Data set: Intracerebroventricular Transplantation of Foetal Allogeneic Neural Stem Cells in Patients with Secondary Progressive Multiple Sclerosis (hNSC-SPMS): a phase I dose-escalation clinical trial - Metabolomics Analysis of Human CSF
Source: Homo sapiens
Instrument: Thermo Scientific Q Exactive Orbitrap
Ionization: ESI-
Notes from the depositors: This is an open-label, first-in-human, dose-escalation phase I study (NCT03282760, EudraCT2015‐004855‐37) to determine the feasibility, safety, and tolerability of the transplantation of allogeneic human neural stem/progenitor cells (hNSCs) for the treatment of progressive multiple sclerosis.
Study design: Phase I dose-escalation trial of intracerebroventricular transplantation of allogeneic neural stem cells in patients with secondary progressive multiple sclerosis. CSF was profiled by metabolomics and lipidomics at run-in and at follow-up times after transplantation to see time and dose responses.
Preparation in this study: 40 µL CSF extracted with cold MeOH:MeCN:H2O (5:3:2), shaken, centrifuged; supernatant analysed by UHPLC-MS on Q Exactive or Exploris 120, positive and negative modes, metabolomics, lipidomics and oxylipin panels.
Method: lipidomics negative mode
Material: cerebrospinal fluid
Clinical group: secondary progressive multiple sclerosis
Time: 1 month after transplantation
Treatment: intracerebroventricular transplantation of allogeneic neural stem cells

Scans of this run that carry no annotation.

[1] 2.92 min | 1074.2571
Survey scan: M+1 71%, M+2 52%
[190.0534, 219]; [203.9171, 202]; [340.9830, 550]; [431.0349, 223]; [513.3445, 211]; [521.0825, 1000]; [522.0873, 921]; [640.0104, 237]
[857.3734, 245]; [1066.5139, 221]

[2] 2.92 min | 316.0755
[74.9893, 144]; [75.9890, 40]; [76.9863, 31]; [91.0207, 1000]; [92.0196, 304]; [92.0250, 56]; [92.9998, 135]; [93.0174, 346]
[93.9995, 40]; [94.9969, 57]

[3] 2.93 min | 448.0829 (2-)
[89.0415, 1000]; [91.0385, 230]; [99.7759, 138]; [111.3584, 123]; [146.2633, 132]; [169.1932, 127]; [223.5350, 126]; [356.0309, 160]
[358.0268, 406]; [448.0882, 569]

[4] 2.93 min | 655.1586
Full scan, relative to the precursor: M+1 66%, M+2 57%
[75.0189, 252]; [91.0209, 1000]; [165.0401, 795]; [257.0382, 366]

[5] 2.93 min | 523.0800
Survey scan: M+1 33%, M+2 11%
[59.0124, 339]; [89.0414, 913]; [340.9802, 322]; [341.9814, 266]; [342.9808, 805]; [373.0643, 629]; [400.9684, 199]; [416.9991, 344]
[433.0309, 604]; [523.0804, 1000]

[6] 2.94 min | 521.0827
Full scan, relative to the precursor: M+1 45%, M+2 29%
[59.0124, 309]; [89.0414, 733]; [281.0154, 129]; [282.9955, 284]; [340.9828, 1000]; [371.0662, 552]; [398.9685, 136]; [415.0005, 242]
[431.0334, 457]; [521.0834, 738]

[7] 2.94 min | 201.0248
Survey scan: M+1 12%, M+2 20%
[59.0124, 1000]; [157.0349, 38]; [159.0137, 67]; [201.0248, 150]

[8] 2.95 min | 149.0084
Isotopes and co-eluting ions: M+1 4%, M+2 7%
[59.9658, 11]; [74.9893, 73]; [92.9999, 61]; [149.0085, 1000]

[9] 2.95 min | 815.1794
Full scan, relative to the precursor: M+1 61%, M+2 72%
[77.9368, 229]; [89.0414, 1000]; [143.0089, 293]; [369.3550, 264]; [490.9986, 604]; [502.3245, 334]; [559.6041, 318]; [760.9940, 280]

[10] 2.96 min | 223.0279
[74.9893, 46]; [93.0000, 30]; [149.0085, 39]; [206.9969, 22]; [223.0279, 1000]

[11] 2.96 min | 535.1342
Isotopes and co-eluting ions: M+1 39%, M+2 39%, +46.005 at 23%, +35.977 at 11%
[56.0851, 115]; [89.0414, 1000]; [355.0339, 278]; [445.0863, 823]

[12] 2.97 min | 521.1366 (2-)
[59.0123, 86]; [89.0414, 476]; [282.9958, 161]; [340.9826, 1000]; [342.9613, 100]; [371.0659, 195]; [398.9707, 158]; [415.0018, 207]
[431.0329, 489]; [505.0482, 79]

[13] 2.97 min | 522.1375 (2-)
[59.0125, 136]; [89.0414, 715]; [283.9952, 150]; [340.9825, 514]; [341.9832, 1000]; [372.0662, 172]; [399.9700, 167]; [416.0023, 264]
[431.0324, 129]; [432.0333, 554]

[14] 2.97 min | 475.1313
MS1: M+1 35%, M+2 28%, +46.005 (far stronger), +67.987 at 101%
[74.9069, 241]; [89.0415, 1000]; [385.0832, 811]; [392.2830, 382]

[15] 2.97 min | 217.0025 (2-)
[59.0124, 1000]; [60.6101, 26]; [70.9879, 30]; [80.7919, 27]; [85.7761, 27]; [132.9811, 37]; [173.8430, 26]; [174.9915, 442]
[204.0798, 27]; [217.0028, 164]

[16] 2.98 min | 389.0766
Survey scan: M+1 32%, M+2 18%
[59.0124, 94]; [149.0083, 108]; [151.0047, 35]; [165.0400, 79]; [208.9757, 302]; [266.9646, 90]; [282.9951, 639]; [299.0265, 1000]
[301.0056, 85]; [373.0443, 45]

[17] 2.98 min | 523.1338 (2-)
[59.0124, 117]; [89.0413, 621]; [284.9928, 169]; [340.9823, 360]; [341.9818, 270]; [342.9811, 1000]; [373.0645, 202]; [400.9678, 181]
[417.0005, 315]; [433.0309, 616]

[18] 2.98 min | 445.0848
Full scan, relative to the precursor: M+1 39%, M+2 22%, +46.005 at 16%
[89.0414, 1000]; [264.9849, 20]; [282.9943, 136]; [339.0030, 123]; [355.0348, 398]; [357.0126, 79]; [445.0843, 417]

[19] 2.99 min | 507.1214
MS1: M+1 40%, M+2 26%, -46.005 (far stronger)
[89.0411, 634]; [117.0910, 139]; [121.9325, 137]; [169.1535, 151]; [206.9319, 179]; [281.0152, 318]; [371.0654, 1000]; [408.7833, 153]
[445.0832, 188]; [461.1125, 258]

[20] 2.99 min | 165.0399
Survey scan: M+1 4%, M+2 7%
[74.9893, 71]; [91.0206, 41]; [92.9999, 53]; [149.0084, 1000]; [150.0081, 20]; [165.0398, 169]

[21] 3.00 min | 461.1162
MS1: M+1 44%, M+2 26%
[89.0414, 785]; [223.0277, 25]; [264.9841, 40]; [281.0159, 286]; [282.9956, 67]; [339.0033, 167]; [355.0346, 80]; [371.0659, 1000]
[445.0857, 102]; [461.1156, 28]

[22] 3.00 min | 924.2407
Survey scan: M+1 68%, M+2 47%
[89.0414, 515]; [281.0178, 339]; [296.2146, 243]; [299.0247, 279]; [371.0652, 1000]; [372.0666, 830]

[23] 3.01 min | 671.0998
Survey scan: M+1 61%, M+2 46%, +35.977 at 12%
[89.0414, 32]; [490.9998, 1000]

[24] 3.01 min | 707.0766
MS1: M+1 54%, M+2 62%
[57.7152, 98]; [59.2288, 109]; [70.1064, 111]; [95.5135, 128]; [116.7001, 120]; [343.9621, 123]; [446.1116, 121]; [491.0008, 1000]

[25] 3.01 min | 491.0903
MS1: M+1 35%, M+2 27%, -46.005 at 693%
[268.9436, 592]; [298.2277, 138]; [340.9836, 262]; [342.9614, 742]; [358.9917, 683]; [377.0052, 250]; [401.0430, 175]; [433.0084, 142]
[449.0440, 1000]; [491.0894, 676]

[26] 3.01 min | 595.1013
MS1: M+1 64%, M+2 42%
[89.0413, 1000]; [122.9136, 87]; [342.9633, 172]; [355.0364, 89]; [357.0175, 97]; [364.7769, 84]; [415.0010, 638]; [445.0848, 119]
[448.9298, 84]; [505.0514, 691]

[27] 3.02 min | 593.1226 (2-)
[51.1471, 73]; [87.8918, 94]; [88.0403, 79]; [89.0414, 1000]; [136.6919, 89]; [228.6462, 98]; [340.9820, 185]; [415.0024, 178]
[431.0340, 171]; [593.1231, 346]

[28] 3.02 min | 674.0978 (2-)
[61.9869, 1000]; [75.2965, 26]; [138.1711, 31]; [155.9913, 36]; [196.4037, 28]; [203.3247, 29]; [414.0731, 33]; [491.9991, 96]
[492.9971, 125]; [493.9974, 281]

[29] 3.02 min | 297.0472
[74.9892, 32]; [89.0413, 24]; [93.0002, 35]; [149.0085, 789]; [182.1263, 28]; [223.0278, 50]; [264.9847, 464]; [281.0169, 256]
[282.9955, 84]; [297.0472, 1000]

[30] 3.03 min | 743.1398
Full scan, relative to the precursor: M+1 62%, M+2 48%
[89.0414, 752]; [99.9150, 71]; [164.1569, 86]; [340.9845, 130]; [351.7384, 93]; [490.9987, 1000]; [563.0417, 161]; [565.0163, 124]
[639.7625, 107]; [653.0895, 258]

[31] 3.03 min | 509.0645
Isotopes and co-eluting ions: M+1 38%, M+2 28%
[204.7639, 113]; [239.9390, 105]; [263.2193, 110]; [268.9438, 490]; [342.9620, 432]; [349.3452, 123]; [358.9947, 325]; [411.4641, 145]
[449.0424, 1000]

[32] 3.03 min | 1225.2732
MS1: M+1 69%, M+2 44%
[89.0415, 120]; [340.9827, 339]; [341.9837, 108]; [415.0019, 125]; [431.0341, 190]; [432.0324, 83]; [433.0301, 76]; [521.0840, 1000]
[522.0833, 673]; [523.0796, 644]

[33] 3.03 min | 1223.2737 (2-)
[164.9335, 53]; [340.9820, 365]; [398.9700, 71]; [413.4510, 52]; [415.0019, 74]; [416.0095, 50]; [431.0346, 251]; [449.0480, 55]
[521.0826, 1000]; [521.1564, 80]

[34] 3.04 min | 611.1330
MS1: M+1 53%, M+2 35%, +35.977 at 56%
[89.0414, 395]; [282.9952, 133]; [340.9414, 53]; [340.9825, 959]; [342.9623, 57]; [398.9701, 136]; [415.0023, 193]; [431.0325, 408]
[505.0521, 53]; [521.0832, 1000]

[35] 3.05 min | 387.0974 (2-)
[59.9658, 21]; [74.9892, 78]; [91.0204, 57]; [92.9999, 105]; [149.0085, 967]; [165.0398, 1000]

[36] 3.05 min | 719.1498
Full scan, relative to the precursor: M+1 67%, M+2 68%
[97.9902, 677]; [127.8651, 667]; [369.9162, 1000]; [391.3432, 743]; [484.8331, 728]

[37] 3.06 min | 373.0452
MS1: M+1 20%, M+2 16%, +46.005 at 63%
[69.0235, 86]; [89.0413, 305]; [91.0205, 590]; [118.1096, 124]; [225.0066, 206]; [282.9948, 1000]; [357.0139, 572]; [373.0454, 430]

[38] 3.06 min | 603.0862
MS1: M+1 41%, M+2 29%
[61.9114, 413]; [251.2424, 480]; [340.9824, 840]; [497.2548, 515]; [521.0826, 1000]

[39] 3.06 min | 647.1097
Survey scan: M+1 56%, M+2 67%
[89.0415, 128]; [204.7835, 90]; [232.8098, 96]; [315.8839, 97]; [340.9839, 426]; [431.0338, 245]; [513.6871, 120]; [521.0825, 1000]

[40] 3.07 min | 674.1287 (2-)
[61.9869, 1000]; [63.6113, 34]; [141.1945, 38]; [380.4566, 38]; [490.9992, 107]; [491.8845, 39]; [491.9974, 214]; [492.9989, 388]
[493.9979, 935]; [701.2703, 46]

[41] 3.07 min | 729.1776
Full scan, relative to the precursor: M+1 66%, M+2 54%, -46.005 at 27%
[165.0402, 1000]; [223.0287, 497]; [288.1030, 415]; [383.7083, 295]; [403.8247, 331]; [559.0720, 362]

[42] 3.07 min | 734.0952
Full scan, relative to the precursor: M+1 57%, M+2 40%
[61.9869, 1000]; [86.2921, 78]; [125.2471, 72]; [128.5629, 73]; [142.4258, 83]; [144.2862, 76]; [151.6819, 77]; [154.5076, 76]
[326.2940, 77]

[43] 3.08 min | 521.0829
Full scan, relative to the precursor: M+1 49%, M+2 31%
[89.0414, 490]; [282.9954, 231]; [340.9824, 1000]; [342.9618, 98]; [398.9691, 157]; [415.0006, 243]; [431.0323, 571]; [449.0434, 64]
[505.0519, 70]; [521.0834, 705]

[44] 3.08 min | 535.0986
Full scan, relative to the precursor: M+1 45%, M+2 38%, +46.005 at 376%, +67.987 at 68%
[56.0289, 126]; [56.9797, 135]; [89.0415, 1000]; [95.1289, 138]; [104.8798, 134]; [120.8643, 185]; [321.2894, 212]; [441.1755, 165]
[445.0836, 256]; [535.0999, 504]

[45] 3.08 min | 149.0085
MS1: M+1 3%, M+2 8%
[59.9658, 6]; [74.9893, 60]; [92.9999, 62]; [149.0085, 1000]

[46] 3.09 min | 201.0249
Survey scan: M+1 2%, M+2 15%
[59.0124, 1000]; [157.0351, 45]; [159.0147, 49]; [201.0250, 149]

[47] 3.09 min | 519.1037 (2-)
[55.1189, 71]; [59.8187, 72]; [63.4690, 68]; [89.0414, 968]; [100.6094, 71]; [170.9120, 80]; [177.6040, 82]; [357.0135, 1000]
[400.2787, 94]; [421.9964, 89]

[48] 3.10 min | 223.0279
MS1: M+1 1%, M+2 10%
[74.9892, 55]; [93.0000, 22]; [149.0085, 38]; [206.9964, 26]; [223.0280, 1000]

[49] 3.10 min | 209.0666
[61.6702, 42]; [63.7167, 34]; [92.1583, 55]; [111.4429, 41]; [118.2328, 37]; [132.0986, 40]; [142.4565, 42]; [149.0084, 1000]
[167.0194, 53]

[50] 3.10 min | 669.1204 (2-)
[81.0043, 196]; [89.0414, 1000]; [126.3575, 199]; [169.6093, 182]; [271.2933, 187]; [416.9804, 963]; [419.6779, 212]; [489.0205, 216]
[653.4796, 196]; [691.4326, 216]

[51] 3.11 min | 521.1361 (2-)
[89.0414, 488]; [282.9956, 200]; [340.9828, 1000]; [342.9609, 123]; [371.0655, 70]; [398.9707, 166]; [415.0011, 293]; [431.0326, 534]
[449.0439, 82]; [505.0488, 96]

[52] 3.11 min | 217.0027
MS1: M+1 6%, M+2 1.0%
[59.0124, 1000]; [80.1071, 23]; [98.9363, 24]; [132.9806, 41]; [171.8822, 23]; [174.9915, 452]; [192.1911, 22]; [217.0024, 189]

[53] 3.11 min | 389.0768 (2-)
[59.0125, 461]; [149.0083, 174]; [165.0401, 221]; [167.0368, 102]; [171.9762, 74]; [208.9757, 388]; [252.9459, 90]; [266.9627, 126]
[282.9960, 574]; [299.0262, 1000]

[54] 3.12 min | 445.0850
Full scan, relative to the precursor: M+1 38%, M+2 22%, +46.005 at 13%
[89.0413, 1000]; [282.9958, 116]; [339.0023, 61]; [352.6917, 47]; [355.0339, 301]; [357.0121, 91]; [445.0852, 416]

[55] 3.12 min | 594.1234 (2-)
[89.0414, 1000]; [117.7683, 122]; [146.0393, 106]; [157.6026, 105]; [285.8156, 107]; [340.9801, 153]; [352.0919, 127]; [466.3358, 111]
[499.4500, 119]; [594.1204, 483]

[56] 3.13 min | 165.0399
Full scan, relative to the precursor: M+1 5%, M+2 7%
[74.9893, 47]; [91.0206, 43]; [92.9999, 74]; [149.0085, 1000]; [165.0399, 166]

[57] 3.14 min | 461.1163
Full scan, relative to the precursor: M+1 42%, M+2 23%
[89.0414, 809]; [223.0287, 28]; [264.9858, 28]; [281.0156, 252]; [282.9934, 56]; [339.0029, 159]; [355.0350, 44]; [371.0660, 1000]
[445.0849, 83]; [461.1188, 24]

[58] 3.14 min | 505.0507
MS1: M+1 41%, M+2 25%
[52.2099, 218]; [66.3235, 256]; [69.3056, 229]; [89.0415, 729]; [111.3256, 252]; [152.9774, 265]; [206.5683, 310]; [415.0016, 1000]

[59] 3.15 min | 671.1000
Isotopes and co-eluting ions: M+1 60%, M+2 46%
[89.0413, 23]; [491.0001, 1000]

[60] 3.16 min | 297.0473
[54.9054, 43]; [58.9673, 38]; [104.9981, 45]; [139.8987, 45]; [149.0085, 626]; [264.9854, 431]; [281.0150, 257]; [282.9966, 55]
[297.0471, 1000]
